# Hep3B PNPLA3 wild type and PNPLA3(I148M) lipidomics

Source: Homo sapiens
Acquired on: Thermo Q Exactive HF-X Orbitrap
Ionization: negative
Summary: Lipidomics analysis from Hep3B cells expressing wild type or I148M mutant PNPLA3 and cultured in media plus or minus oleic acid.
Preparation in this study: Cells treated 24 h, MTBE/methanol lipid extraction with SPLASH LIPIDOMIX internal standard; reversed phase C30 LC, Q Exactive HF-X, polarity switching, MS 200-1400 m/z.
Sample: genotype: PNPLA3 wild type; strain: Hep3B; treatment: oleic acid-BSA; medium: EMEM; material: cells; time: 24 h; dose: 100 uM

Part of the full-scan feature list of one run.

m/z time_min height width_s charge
563.5044 5.49 3.5e5 9 1
325.1841 5.49 3.1e5 16 -
212.9788 5.49 3.0e5 27 -
743.5947 5.49 2.5e5 12 1
514.8928 5.49 2.3e5 10 -
473.2824 5.49 1.9e5 16 -
357.2799 5.49 1.9e5 8 1
795.6353 5.49 1.4e5 19 -
214.4913 5.49 1.2e5 14 -
715.6131 5.49 1.2e5 13 1
517.1483 5.49 9.4e4 10 1
576.8634 5.49 8.5e4 14 -
533.1434 5.49 8.1e4 12 -
981.8597 5.49 7.9e4 9 1
618.8514 5.49 7.1e4 11 -
348.9539 5.49 6.3e4 15 -
297.2434 5.49 6.2e4 9 -
394.8917 5.49 6.1e4 14 -
534.8871 5.49 6.0e4 8 -
229.1442 5.49 6.0e4 13 -
366.2260 5.49 6.0e4 12 -
779.5302 5.49 5.4e4 11 -
644.8515 5.49 4.8e4 16 -
602.8752 5.49 4.7e4 18 -
315.2537 5.49 4.6e4 17 -
457.1287 5.49 4.4e4 8 -
862.5942 5.51 8.3e4 15 -
498.9178 5.51 6.3e4 15 -
841.6234 5.51 6.0e4 18 -
311.2227 5.51 4.4e4 16 -
489.2772 5.51 4.0e4 6 -
207.0882 5.54 7.9e4 25 -
207.9308 5.90 5.2e4 5 -
533.2919 5.95 4.5e4 8 1
622.4090 5.98 9.7e4 14 -
596.3935 6.06 1.1e5 16 1
534.3565 6.07 2.2e5 8 1
508.3409 6.10 1.1e5 7 1
314.1122 6.12 6.1e4 96 -
764.6071 6.18 8.2e4 27 1
859.5877 6.21 3.1e5 16 1
736.5855 6.21 1.0e5 22 1
811.5822 6.21 9.4e4 17 1
760.5857 6.23 5.1e4 18 -
212.9645 6.23 4.2e4 76 -
742.6321 6.24 1.3e5 30 1
861.5921 6.26 7.3e4 19 -
446.3764 6.26 6.8e4 9 1
715.6133 6.26 6.5e4 20 -
793.6291 6.27 3.8e5 18 1
839.6190 6.27 8.4e4 15 1
368.9615 6.29 5.8e4 16 -
300.0964 6.48 1.8e5 186 -
214.4907 6.54 4.1e4 16 -
580.3987 6.71 3.8e4 17 -
494.3623 6.77 8.9e4 12 1
431.3165 6.77 4.9e4 5 1
582.4138 6.93 7.1e4 15 -
275.0763 7.08 5.2e4 206 -
300.9754 7.08 5.2e4 12 -
1043.0506 7.08 4.9e4 20 -
835.5136 7.08 4.0e4 8 -
409.3111 7.09 1.0e5 15 -
812.5856 7.09 1.0e5 10 -
760.5859 7.09 6.0e4 48 1
344.9791 7.09 4.9e4 13 -
383.1894 7.11 7.5e4 10 -
743.5949 7.11 7.3e4 45 1
214.4888 7.11 5.9e4 12 -
348.9540 7.11 5.3e4 17 -
839.6187 7.12 2.4e5 9 1
815.4879 7.12 2.1e5 6 1
316.9477 7.12 1.3e5 12 -
310.9311 7.12 9.5e4 14 -
409.2051 7.12 6.3e4 8 1
207.0883 7.12 5.6e4 11 -
582.8804 7.12 5.6e4 11 -
758.5880 7.12 5.0e4 12 1
887.6195 7.12 4.1e4 10 -
274.9769 7.12 3.9e4 10 -
725.6418 7.14 3.7e5 41 1
735.5819 7.14 2.8e5 46 1
742.6319 7.14 1.9e5 12 1
283.2643 7.14 1.4e5 7 1
446.9053 7.14 9.7e4 11 -
715.6131 7.14 9.6e4 13 1
264.9343 7.14 9.1e4 10 -
399.1843 7.14 6.0e4 9 1
481.3322 7.14 5.7e4 7 -
214.4922 7.14 5.5e4 44 -
857.5719 7.14 5.4e4 7 1
425.2001 7.14 4.8e4 8 -
588.8980 7.14 4.6e4 15 -
829.5919 7.14 4.4e4 9 1
221.1544 7.14 4.2e4 8 -
624.8688 7.14 4.1e4 8 -
236.1051 7.14 4.0e4 12 -
309.2798 7.15 2.9e5 6 1
811.5824 7.15 1.7e5 11 -
789.5289 7.15 1.7e5 6 1
